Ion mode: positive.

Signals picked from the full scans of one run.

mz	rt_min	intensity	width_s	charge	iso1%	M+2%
655.216	5.94	1.8e1	6	-	-	-
659.202	5.95	1.9e1	4	-	-	-
158.003	5.95	1.9e1	5	-	-	-
145.925	5.95	1.6e1	5	-	-	-
687.191	5.96	3.8e1	4	-	-	-
110.019	5.96	1.6e1	14	-	-	-
745.204	5.98	3.8e1	4	-	-	-
115.962	5.98	1.0e1	5	-	-	-
159.965	6.00	1.5e1	6	-	-	-
171.995	6.01	1.5e1	4	-	-	-
111.987	6.02	2.1e1	7	-	-	-
631.165	6.04	4.0e1	4	-	-	-
719.219	6.05	1.6e1	4	-	-	-
599.115	6.06	2.5e1	4	-	-	-
660.197	6.06	2.5e1	3	-	-	-
117.947	6.06	1.4e1	3	-	-	-
998.308	6.06	1.0e1	3	-	-	-
141.965	6.07	3.2e1	4	-	-	-
762.190	6.07	2.7e1	3	-	-	-
527.160	6.09	5.7e1	4	-	-	-
691.205	6.10	3.5e1	4	-	-	-
110.015	6.10	1.3e1	5	-	-	-
393.085	6.11	2.2e1	4	-	-	-
112.960	6.11	1.5e1	10	-	-	-
111.982	6.12	1.7e1	5	-	-	-
145.928	6.12	1.6e1	6	-	-	-
130.007	6.16	1.1e1	4	-	-	-
141.960	6.16	3.4e1	5	1	18	-
114.976	6.16	1.0e1	3	-	-	-
683.231	6.17	7.1e0	4	-	-	-
111.518	6.18	7.1e0	3	-	-	-
821.182	6.19	7.1e0	5	-	-	-
186.958	6.20	4.3e1	17	-	-	-
171.991	6.20	1.1e1	4	-	-	-
154.988	6.21	1.5e1	6	-	-	-
1461.449	6.21	1.3e1	3	-	-	-
797.278	6.21	1.0e1	4	-	-	-
130.009	6.22	9.1e0	4	-	-	-
169.978	6.22	2.2e1	10	-	-	-
643.162	6.23	2.1e1	4	-	-	-
